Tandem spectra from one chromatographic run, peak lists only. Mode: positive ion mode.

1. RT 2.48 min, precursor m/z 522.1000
184.114 | 17%; 343.159 | 5%; 415.300 | 5%; 421.232 | 6%;
458.958 | 6%; 462.149 | 6%; 465.186 | 5%; 469.376 | 6%;
477.248 | 4%; 487.268 | 8%; 499.738 | 7%; 503.296 | 31%;
504.278 | 100%; 505.215 | 94%; 506.236 | 8%; 507.125 | 7%;
509.372 | 6%; 511.222 | 5%; 512.976 | 13%

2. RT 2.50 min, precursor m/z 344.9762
120.966 | 34%; 143.885 | 7%; 149.156 | 8%; 166.980 | 7%;
233.091 | 17%; 243.812 | 10%; 266.040 | 10%; 286.007 | 11%;
314.997 | 10%; 317.095 | 21%; 326.071 | 24%; 327.073 | 100%;
327.234 | 12%; 344.972 | 43%

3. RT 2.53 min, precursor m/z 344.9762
233.144 | 7%; 301.221 | 5%; 315.120 | 5%; 326.121 | 12%;
327.112 | 100%; 328.153 | 12%; 328.951 | 10%

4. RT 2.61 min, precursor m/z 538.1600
149.045 | 67%; 150.044 | 10%; 151.041 | 15%; 167.055 | 26%;
169.052 | 7%; 221.084 | 12%; 223.063 | 9%; 225.061 | 8%;
239.094 | 10%; 281.051 | 61%; 282.051 | 27%; 283.048 | 55%;
299.061 | 92%; 300.062 | 42%; 301.059 | 100%; 344.975 | 13%;
345.979 | 8%; 346.972 | 31%; 359.029 | 8%; 361.025 | 17%;
415.032 | 9%; 416.035 | 14%; 417.034 | 52%; 460.952 | 19%;
478.961 | 7%; 502.055 | 10%; 521.919 | 39%; 522.916 | 28%

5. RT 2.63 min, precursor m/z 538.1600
280.992 | 7%; 281.989 | 5%; 282.984 | 12%; 505.080 | 40%;
519.355 | 4%; 520.119 | 19%; 521.133 | 100%

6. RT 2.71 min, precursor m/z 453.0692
91.976 | 30%; 118.835 | 29%; 148.043 | 36%; 186.108 | 32%;
219.166 | 31%; 242.150 | 35%; 334.979 | 33%; 341.996 | 36%;
369.118 | 36%; 429.762 | 32%; 435.332 | 100%

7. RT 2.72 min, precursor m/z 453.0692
210.079 | 5%; 341.371 | 5%; 355.317 | 5%; 381.208 | 6%;
393.291 | 4%; 409.185 | 13%; 411.150 | 7%; 417.153 | 4%;
418.210 | 4%; 434.307 | 25%; 435.205 | 100%; 436.153 | 31%;
443.325 | 11%

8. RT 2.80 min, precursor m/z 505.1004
107.993 | 100%; 281.151 | 5%; 282.124 | 6%; 283.050 | 6%;
322.903 | 4%; 341.101 | 8%; 343.795 | 5%; 346.757 | 4%;
412.046 | 35%; 444.873 | 5%; 445.795 | 5%; 461.168 | 9%;
469.117 | 4%; 470.229 | 4%; 476.374 | 4%; 477.335 | 4%;
486.186 | 7%; 487.173 | 49%; 488.120 | 34%; 489.145 | 6%;
496.111 | 14%

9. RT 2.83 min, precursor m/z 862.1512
335.158 | 10%; 441.377 | 9%; 467.433 | 20%; 508.564 | 16%;
551.359 | 15%; 560.928 | 9%; 578.186 | 8%; 605.321 | 10%;
627.008 | 11%; 627.654 | 10%; 665.490 | 10%; 673.296 | 12%;
675.826 | 8%; 704.513 | 11%; 707.932 | 10%; 730.569 | 16%;
762.283 | 27%; 764.669 | 8%; 773.614 | 14%; 777.235 | 16%;
809.077 | 41%; 820.194 | 9%; 827.263 | 98%; 828.027 | 9%;
829.648 | 12%; 840.809 | 15%; 844.327 | 94%; 845.213 | 100%

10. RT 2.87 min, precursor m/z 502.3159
281.182 | 9%; 361.303 | 62%; 389.851 | 5%; 415.176 | 30%;
431.290 | 6%; 440.191 | 7%; 453.443 | 9%; 458.303 | 22%;
459.321 | 8%; 466.060 | 7%; 467.257 | 12%; 480.684 | 5%;
483.377 | 10%; 484.337 | 59%; 485.266 | 100%; 493.021 | 10%;
494.299 | 9%; 496.314 | 13%

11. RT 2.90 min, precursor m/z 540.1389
283.096 | 4%; 285.046 | 5%; 496.320 | 7%; 504.091 | 5%;
507.160 | 24%; 522.065 | 99%; 523.196 | 100%; 528.382 | 5%;
531.151 | 8%; 531.946 | 5%

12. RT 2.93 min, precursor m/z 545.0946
184.051 | 14%; 274.160 | 6%; 283.104 | 8%; 284.967 | 8%;
299.299 | 7%; 371.260 | 7%; 381.224 | 7%; 397.240 | 9%;
415.381 | 11%; 428.308 | 6%; 436.087 | 14%; 441.266 | 10%;
455.168 | 6%; 473.254 | 8%; 483.333 | 13%; 485.216 | 16%;
486.287 | 8%; 501.217 | 64%; 503.224 | 27%; 517.285 | 17%;
522.510 | 12%; 525.239 | 16%; 526.252 | 28%; 527.312 | 100%;
528.205 | 84%; 529.113 | 14%; 536.470 | 23%; 542.324 | 7%

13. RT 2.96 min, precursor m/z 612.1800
149.045 | 21%; 167.055 | 7%; 200.093 | 5%; 221.084 | 32%;
222.085 | 6%; 223.080 | 11%; 239.095 | 19%; 240.095 | 5%;
241.090 | 7%; 281.051 | 11%; 283.049 | 8%; 285.009 | 38%;
286.009 | 14%; 287.007 | 25%; 299.062 | 18%; 300.062 | 6%;
301.061 | 12%; 346.973 | 8%; 355.070 | 68%; 356.069 | 47%;
357.067 | 100%; 400.983 | 6%; 401.985 | 5%; 402.981 | 10%;
417.031 | 12%; 418.994 | 5%; 420.991 | 8%; 595.113 | 8%

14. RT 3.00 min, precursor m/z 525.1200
481.242 | 12%; 506.596 | 19%; 507.421 | 55%; 508.174 | 100%;
515.382 | 5%; 516.490 | 9%

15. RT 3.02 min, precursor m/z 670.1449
106.876 | 4%; 109.956 | 5%; 157.202 | 5%; 162.204 | 5%;
209.845 | 5%; 218.815 | 5%; 238.049 | 43%; 273.162 | 5%;
305.025 | 4%; 321.108 | 5%; 321.208 | 6%; 333.342 | 5%;
338.103 | 5%; 412.045 | 100%; 507.595 | 5%; 635.111 | 29%;
647.842 | 5%; 654.906 | 11%

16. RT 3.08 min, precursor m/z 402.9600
277.347 | 9%; 283.217 | 74%; 284.221 | 13%; 343.195 | 4%;
347.146 | 5%; 357.145 | 10%; 359.206 | 25%; 361.074 | 7%;
367.296 | 9%; 381.871 | 4%; 384.242 | 25%; 385.180 | 100%;
386.260 | 33%; 387.013 | 15%; 387.990 | 51%; 394.275 | 7%

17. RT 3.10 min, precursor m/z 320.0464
249.259 | 6%; 284.951 | 24%; 302.086 | 26%; 302.991 | 100%

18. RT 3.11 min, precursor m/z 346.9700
108.044 | 100%; 239.082 | 10%; 254.044 | 6%; 311.040 | 5%;
329.051 | 25%

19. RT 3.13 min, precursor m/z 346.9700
108.003 | 17%; 240.138 | 4%; 311.265 | 5%; 319.273 | 5%;
328.207 | 22%; 329.191 | 100%; 330.225 | 4%; 331.007 | 6%

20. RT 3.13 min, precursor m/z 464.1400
109.886 | 13%; 147.121 | 16%; 190.121 | 14%; 235.187 | 13%;
326.280 | 17%; 348.828 | 15%; 386.048 | 19%; 404.937 | 100%;
445.999 | 31%

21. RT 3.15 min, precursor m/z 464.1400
198.164 | 4%; 404.066 | 8%; 407.180 | 4%; 420.123 | 9%;
420.760 | 5%; 422.152 | 6%; 428.222 | 12%; 429.229 | 10%;
441.034 | 5%; 446.136 | 86%; 447.106 | 100%; 452.958 | 5%;
454.434 | 11%; 455.375 | 15%; 456.169 | 4%; 457.006 | 5%;
464.139 | 15%

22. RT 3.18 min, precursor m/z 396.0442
118.000 | 5%; 123.909 | 8%; 187.093 | 4%; 210.106 | 5%;
235.251 | 4%; 255.043 | 6%; 298.310 | 4%; 320.249 | 8%;
321.126 | 5%; 325.173 | 4%; 327.097 | 4%; 333.307 | 7%;
336.364 | 25%; 340.287 | 4%; 343.045 | 4%; 349.730 | 4%;
351.295 | 10%; 352.186 | 26%; 354.146 | 14%; 360.840 | 53%;
364.855 | 12%; 368.235 | 13%; 377.419 | 30%; 378.261 | 100%;
379.275 | 43%; 386.652 | 4%; 388.792 | 8%

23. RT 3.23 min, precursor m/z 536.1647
149.045 | 43%; 167.055 | 13%; 221.084 | 9%; 223.064 | 8%;
239.096 | 5%; 281.051 | 59%; 299.062 | 100%; 341.018 | 7%;
344.976 | 24%; 359.028 | 14%; 415.036 | 33%; 520.917 | 8%

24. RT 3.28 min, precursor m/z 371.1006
91.057 | 17%; 111.044 | 4%; 128.953 | 5%; 129.055 | 6%;
149.045 | 4%; 266.997 | 6%; 268.264 | 9%; 268.978 | 9%;
285.009 | 100%; 299.059 | 4%; 343.108 | 5%; 355.069 | 40%;
371.102 | 15%

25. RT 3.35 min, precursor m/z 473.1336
207.183 | 6%; 343.822 | 7%; 361.174 | 6%; 374.366 | 4%;
375.208 | 5%; 387.226 | 7%; 401.176 | 5%; 413.148 | 38%;
415.149 | 4%; 417.387 | 16%; 425.103 | 8%; 427.241 | 6%;
429.309 | 18%; 431.128 | 49%; 437.668 | 8%; 454.315 | 8%;
455.296 | 100%; 456.317 | 37%; 462.081 | 4%; 464.025 | 10%;
464.877 | 14%

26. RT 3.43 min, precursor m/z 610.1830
91.057 | 14%; 149.045 | 34%; 167.055 | 12%; 221.084 | 46%;
225.043 | 6%; 239.095 | 23%; 266.998 | 4%; 268.978 | 7%;
281.051 | 23%; 285.009 | 100%; 299.061 | 38%; 344.976 | 13%;
355.070 | 75%; 400.984 | 20%; 415.035 | 6%; 418.995 | 15%

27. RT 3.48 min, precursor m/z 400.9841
199.078 | 12%; 201.138 | 14%; 227.277 | 10%; 255.089 | 9%;
256.176 | 6%; 283.276 | 45%; 284.269 | 14%; 297.367 | 8%;
299.153 | 32%; 300.199 | 66%; 301.156 | 24%; 311.262 | 41%;
312.375 | 10%; 323.170 | 6%; 329.160 | 6%; 355.327 | 10%;
357.150 | 5%; 364.317 | 6%; 365.328 | 16%; 371.324 | 6%;
379.169 | 7%; 382.311 | 49%; 383.275 | 100%; 384.143 | 29%;
385.044 | 8%; 385.970 | 95%; 391.764 | 14%; 392.873 | 17%

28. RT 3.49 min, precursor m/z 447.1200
91.058 | 8%; 96.862 | 5%; 122.967 | 7%; 149.022 | 9%;
149.045 | 33%; 151.041 | 12%; 157.136 | 5%; 167.055 | 7%;
174.938 | 49%; 206.016 | 5%; 241.983 | 5%; 326.987 | 11%;
329.315 | 5%; 341.018 | 7%; 342.018 | 12%; 343.015 | 51%;
344.993 | 7%; 359.028 | 14%; 360.027 | 19%; 361.026 | 100%

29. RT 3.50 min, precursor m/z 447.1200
174.905 | 11%; 343.023 | 4%; 429.238 | 11%; 430.154 | 6%;
431.111 | 100%

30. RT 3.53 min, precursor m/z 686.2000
340.896 | 10%; 341.956 | 5%; 343.003 | 7%; 355.116 | 12%;
356.120 | 6%; 357.050 | 16%; 429.017 | 37%; 430.094 | 32%;
431.070 | 100%; 431.776 | 5%; 668.381 | 11%; 669.473 | 5%;
674.618 | 15%; 679.150 | 5%

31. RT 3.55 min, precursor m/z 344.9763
211.117 | 6%; 216.866 | 5%; 261.294 | 5%; 269.978 | 11%;
292.807 | 5%; 315.004 | 7%; 317.093 | 13%; 326.073 | 14%;
326.961 | 7%; 327.072 | 100%; 327.235 | 15%; 344.975 | 52%

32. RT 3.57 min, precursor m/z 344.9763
326.214 | 18%; 327.127 | 100%; 328.108 | 7%; 328.982 | 19%

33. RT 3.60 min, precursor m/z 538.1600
91.057 | 7%; 149.045 | 86%; 150.044 | 11%; 151.041 | 23%;
167.055 | 31%; 221.085 | 14%; 223.067 | 8%; 225.044 | 10%;
239.095 | 7%; 281.051 | 58%; 282.051 | 26%; 283.048 | 62%;
299.061 | 92%; 300.062 | 45%; 301.058 | 100%; 343.015 | 8%;
344.975 | 20%; 345.976 | 16%; 346.974 | 50%; 359.029 | 8%;
361.026 | 20%; 416.036 | 5%; 417.035 | 19%; 460.951 | 34%;
462.931 | 6%; 478.962 | 7%; 521.918 | 39%; 522.916 | 19%

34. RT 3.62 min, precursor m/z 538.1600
281.013 | 9%; 281.978 | 5%; 283.014 | 15%; 505.101 | 44%;
520.017 | 15%; 521.101 | 100%; 521.757 | 6%

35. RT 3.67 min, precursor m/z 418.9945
127.099 | 35%; 149.108 | 10%; 183.086 | 4%; 265.312 | 5%;
275.105 | 77%; 282.910 | 7%; 293.197 | 25%; 363.128 | 32%;
373.421 | 5%; 375.329 | 7%; 383.340 | 6%; 400.411 | 41%;
401.110 | 100%; 401.991 | 8%; 402.951 | 38%; 404.713 | 5%;
406.982 | 4%; 410.253 | 8%

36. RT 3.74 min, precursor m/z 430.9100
158.890 | 46%; 208.881 | 8%; 210.862 | 4%; 294.879 | 9%;
311.236 | 7%; 318.882 | 57%; 320.881 | 100%; 340.983 | 23%;
341.972 | 58%; 342.989 | 52%; 412.240 | 5%; 413.124 | 16%

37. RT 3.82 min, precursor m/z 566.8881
154.938 | 5%; 184.063 | 13%; 267.199 | 4%; 334.016 | 5%;
343.059 | 4%; 379.677 | 6%; 381.681 | 4%; 396.206 | 5%;
430.972 | 100%; 452.497 | 7%; 461.197 | 6%; 477.426 | 5%;
492.211 | 8%; 496.357 | 7%; 523.709 | 5%; 531.425 | 5%;
548.361 | 44%; 549.354 | 59%; 550.324 | 11%; 555.626 | 11%;
557.900 | 26%; 558.802 | 9%

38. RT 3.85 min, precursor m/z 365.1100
99.129 | 6%; 185.057 | 11%; 203.012 | 14%; 221.125 | 4%;
229.050 | 6%; 248.102 | 9%; 249.077 | 7%; 289.748 | 4%;
305.144 | 6%; 311.184 | 5%; 315.787 | 5%; 323.129 | 5%;
328.989 | 37%; 347.057 | 100%; 348.076 | 20%; 349.126 | 6%;
355.866 | 6%; 356.881 | 11%; 360.278 | 8%

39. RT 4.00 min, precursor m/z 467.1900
449.265 | 17%; 450.196 | 12%; 458.799 | 100%

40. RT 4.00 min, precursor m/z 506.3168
98.986 | 10%; 108.044 | 44%; 118.920 | 11%; 123.024 | 22%;
133.086 | 100%; 139.048 | 11%; 145.087 | 16%; 156.819 | 9%;
166.033 | 12%; 232.259 | 11%; 255.193 | 11%; 258.829 | 10%;
264.702 | 11%; 412.829 | 10%

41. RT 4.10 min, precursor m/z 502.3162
103.060 | 8%; 108.044 | 18%; 121.028 | 36%; 138.168 | 8%;
343.253 | 12%; 360.218 | 10%; 366.092 | 12%; 395.066 | 31%;
409.111 | 15%; 426.138 | 10%; 464.142 | 9%; 483.304 | 11%;
485.124 | 100%

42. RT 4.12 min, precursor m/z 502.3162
221.199 | 5%; 281.073 | 12%; 316.664 | 5%; 361.287 | 45%;
388.938 | 5%; 397.261 | 5%; 405.269 | 4%; 415.067 | 20%;
441.050 | 7%; 443.242 | 4%; 458.213 | 6%; 459.323 | 20%;
466.153 | 5%; 467.127 | 12%; 480.553 | 6%; 484.253 | 100%;
485.325 | 74%; 491.350 | 7%; 492.691 | 7%; 493.513 | 14%;
494.308 | 15%

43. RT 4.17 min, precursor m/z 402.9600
283.221 | 29%; 284.243 | 8%; 343.235 | 6%; 357.420 | 4%;
384.328 | 10%; 385.219 | 100%; 386.184 | 71%; 387.049 | 5%;
387.937 | 24%

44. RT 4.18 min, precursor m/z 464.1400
111.986 | 12%; 156.808 | 12%; 269.266 | 13%; 279.817 | 14%;
404.940 | 100%; 446.005 | 24%; 446.144 | 13%

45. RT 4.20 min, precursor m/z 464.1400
296.369 | 4%; 404.167 | 5%; 418.155 | 4%; 429.478 | 5%;
446.174 | 49%; 447.131 | 100%; 453.122 | 9%; 454.678 | 6%;
458.162 | 10%

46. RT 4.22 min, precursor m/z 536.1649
149.045 | 46%; 167.055 | 15%; 221.084 | 10%; 223.063 | 9%;
239.095 | 6%; 281.051 | 61%; 299.062 | 100%; 341.018 | 7%;
344.976 | 24%; 359.028 | 15%; 415.036 | 34%

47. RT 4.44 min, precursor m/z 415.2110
119.043 | 100%; 126.964 | 7%; 133.001 | 7%; 277.105 | 6%;
295.100 | 27%; 397.200 | 16%; 398.196 | 7%; 406.379 | 11%

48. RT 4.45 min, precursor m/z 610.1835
91.057 | 15%; 149.045 | 34%; 167.055 | 10%; 221.084 | 47%;
225.043 | 6%; 239.095 | 27%; 266.999 | 5%; 268.978 | 8%;
281.051 | 23%; 285.009 | 100%; 299.062 | 40%; 344.976 | 14%;
355.070 | 81%; 400.984 | 19%; 418.994 | 13%

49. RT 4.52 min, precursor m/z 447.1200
174.884 | 13%; 342.995 | 4%; 429.230 | 15%; 430.217 | 13%;
431.095 | 100%

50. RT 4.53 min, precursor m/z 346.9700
108.044 | 100%; 109.047 | 7%; 139.072 | 9%; 151.073 | 7%;
209.151 | 5%; 221.151 | 4%; 239.082 | 7%; 269.978 | 8%;
271.957 | 4%; 311.041 | 8%; 329.051 | 36%

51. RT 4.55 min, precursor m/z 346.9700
108.095 | 11%; 317.115 | 6%; 328.099 | 11%; 329.078 | 100%;
330.112 | 8%

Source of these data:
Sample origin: Homo sapiens
Instrument: LTQ Orbitrap Velos
Preparation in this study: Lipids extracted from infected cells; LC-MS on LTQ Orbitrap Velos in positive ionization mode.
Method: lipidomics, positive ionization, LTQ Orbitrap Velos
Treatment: icSARS-CoV infection
Dose: MOI 5
Strain: 2B4
Time: 48 h post-infection
Material: cells
Project: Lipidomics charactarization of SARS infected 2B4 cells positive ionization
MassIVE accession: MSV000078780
